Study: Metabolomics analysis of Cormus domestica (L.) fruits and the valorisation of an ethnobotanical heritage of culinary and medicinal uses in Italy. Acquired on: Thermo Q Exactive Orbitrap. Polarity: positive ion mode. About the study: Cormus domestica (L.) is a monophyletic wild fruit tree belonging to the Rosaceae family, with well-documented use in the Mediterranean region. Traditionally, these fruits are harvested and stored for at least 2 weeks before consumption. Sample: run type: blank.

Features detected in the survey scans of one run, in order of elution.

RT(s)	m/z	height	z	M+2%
681	176.923	2.8e5	-	-
681	228.956	2.7e5	-	-
681	215.052	2.6e5	-	-
681	433.330	8.6e5	-	-
681	297.279	6.5e5	-	-
681	142.084	3.5e5	-	-
681	97.028	3.2e5	-	-
681	379.245	3.2e5	-	-
681	199.169	2.8e5	-	-
681	167.988	2.8e5	-	-
681	184.977	2.6e5	-	-
681	157.002	2.5e5	-	-
681	409.329	8.5e5	-	-
681	116.990	5.0e5	-	-
681	141.091	3.1e5	-	-
681	128.989	2.8e5	-	-
681	237.074	2.5e5	-	-
682	145.049	5.7e5	-	-
682	255.149	2.8e5	-	-
682	216.999	2.6e5	-	-
683	832.821	2.7e5	-	-
684	366.373	7.7e5	-	-
684	388.355	6.9e5	-	-
684	141.091	2.9e5	-	-
684	130.056	2.6e5	-	-
684	97.028	2.5e5	-	-
685	162.992	9.6e5	-	-
685	167.034	7.8e5	-	-
685	128.070	2.8e5	-	-
685	265.141	2.8e5	-	-
685	183.026	2.6e5	-	-
686	907.772	3.0e5	-	-
686	315.887	2.5e5	-	-
686	287.133	3.7e5	-	-
686	152.008	2.6e5	-	-
686	127.073	2.6e5	-	-
687	104.107	2.9e5	-	-
687	440.869	2.7e5	-	-
687	128.070	3.1e5	-	-
688	425.360	5.1e5	-	-
688	227.089	2.9e5	-	-
688	90.091	2.6e5	-	-
688	117.147	3.1e5	-	-
688	167.988	2.7e5	-	-
688	367.245	2.9e5	-	-
688	231.084	2.7e5	-	-
688	283.263	2.7e5	-	-
688	221.938	2.6e5	-	-
688	141.958	9.4e5	-	-
688	219.026	2.8e5	-	-
688	285.131	2.8e5	-	-
689	211.130	4.0e5	-	-
689	202.180	3.5e5	-	-
689	271.151	3.0e5	-	-
689	245.051	3.1e5	-	-
689	334.915	2.6e5	-	-
690	444.404	2.3e6	1	-
690	162.991	9.7e5	-	-
690	486.451	6.2e5	-	-
690	421.329	4.7e5	-	-
690	139.112	3.6e5	-	-
690	195.018	3.3e5	-	-
690	89.961	3.0e5	-	-
690	83.010	2.8e5	-	-
690	472.436	1.5e6	1	-
690	517.347	9.6e5	-	-
690	875.730	8.3e5	-	-
690	511.330	6.8e5	-	-
690	839.636	6.1e5	1	-
690	819.668	3.6e5	-	-
690	202.946	2.7e5	-	-
690	136.969	2.7e5	-	-
690	288.990	2.5e5	-	-
691	352.357	2.4e6	1	-
691	374.339	2.3e6	1	-
691	411.431	5.5e5	-	-
691	262.992	3.2e5	-	-
691	228.956	3.0e5	-	-
691	108.926	2.6e5	-	-
691	125.096	2.6e5	-	-
691	536.165	2.2e6	1	29
691	541.121	1.5e6	1	26
691	231.084	3.1e5	-	-
691	94.065	2.7e5	-	-
692	362.241	3.9e5	-	-
692	133.040	2.7e5	-	-
692	145.049	6.2e5	-	-
692	149.972	3.0e5	-	-
692	794.650	3.3e5	-	-
692	128.070	2.9e5	-	-
693	506.420	2.7e5	-	-
693	384.207	2.6e5	-	-
693	139.063	2.6e5	-	-
693	157.002	2.6e5	-	-
693	141.958	8.0e5	-	-
693	581.438	5.9e5	-	-
693	476.906	2.6e5	-	-
693	425.362	5.1e5	-	-
693	104.070	2.8e5	-	-
693	212.935	2.6e5	-	-
694	505.386	2.9e5	-	-
694	732.831	3.1e5	-	-
694	257.136	2.9e5	-	-
694	296.220	2.9e5	-	-
694	225.034	6.3e5	-	-
694	486.451	3.9e5	-	-
694	315.887	2.9e5	-	-
694	465.334	1.4e6	1	-
694	472.436	9.0e5	-	-
694	875.730	5.4e5	-	-
694	839.637	4.9e5	-	-
694	517.348	4.0e5	-	-
694	511.330	3.3e5	-	-
695	362.339	5.9e5	-	-
695	116.990	5.8e5	-	-
695	158.087	3.4e5	-	-
695	184.977	2.9e5	-	-
695	337.198	2.8e5	-	-
695	162.992	8.4e5	-	-
695	521.381	6.9e5	-	-
695	287.133	3.3e5	-	-
696	441.333	2.5e6	1	-
696	165.088	3.9e5	-	-
696	139.073	3.1e5	-	-
696	457.307	3.0e5	-	-
696	125.096	2.8e5	-	-
696	141.958	9.1e5	-	-
696	100.076	2.6e5	-	-
697	255.149	3.1e5	-	-
697	128.070	3.0e5	-	-
697	216.999	2.9e5	-	-
697	155.107	2.7e5	-	-
698	368.388	1.7e6	1	-
698	390.370	1.2e6	-	-
698	199.058	3.2e5	-	-
698	367.245	3.1e5	-	-
698	437.360	6.7e5	-	-
698	141.091	3.3e5	-	-
698	94.065	2.7e5	-	-
699	89.961	2.9e5	-	-
699	97.028	2.8e5	-	-
699	128.989	2.6e5	-	-
699	227.089	2.9e5	-	-
699	257.136	3.4e5	-	-
700	311.183	3.0e5	-	-
700	175.058	2.6e5	-	-
700	645.543	3.5e5	-	-
700	249.109	3.3e5	-	-
700	481.401	3.2e5	-	-
700	132.102	2.7e5	-	-
700	394.404	6.2e5	-	-
700	416.386	5.7e5	-	-
700	337.198	2.8e5	-	-
700	238.884	2.8e5	-	-
701	411.271	2.5e5	-	-
701	267.120	4.0e5	-	-
701	125.107	3.0e5	-	-
701	431.917	2.7e5	-	-
701	384.207	2.7e5	-	-
701	128.070	2.6e5	-	-
702	153.052	3.4e5	-	-
702	176.023	3.6e5	-	-
702	289.177	3.2e5	-	-
702	296.220	2.7e5	-	-
702	144.138	2.7e5	-	-
702	138.091	2.6e5	-	-
702	203.058	4.3e5	-	-
702	351.250	3.9e5	-	-
702	363.929	3.2e5	-	-
702	83.010	3.1e5	-	-
702	120.020	2.8e5	-	-
702	223.049	2.7e5	-	-
703	243.287	3.0e5	-	-
703	409.329	7.1e5	-	-
703	440.869	2.6e5	-	-
704	469.328	1.6e6	1	-
704	205.056	4.7e5	-	-
704	159.967	3.0e5	-	-
704	215.052	2.7e5	-	-
704	393.210	2.6e5	-	-
704	145.049	5.3e5	-	-
704	481.401	3.3e5	-	-
704	128.070	3.0e5	-	-
704	285.131	2.9e5	-	-
704	85.076	2.9e5	-	-
704	212.935	2.8e5	-	-
704	157.002	2.6e5	-	-
704	306.894	3.5e5	-	-
704	104.107	3.0e5	-	-
705	581.322	4.0e5	-	-
705	310.867	2.9e5	-	-
705	615.139	1.5e6	1	37
705	638.215	6.4e5	1	-
705	162.992	9.6e5	-	-
705	654.210	8.5e5	1	-
705	152.008	2.8e5	-	-
706	553.459	5.9e5	-	-
706	145.049	5.2e5	-	-
706	179.067	2.8e5	-	-
706	108.926	2.7e5	-	-
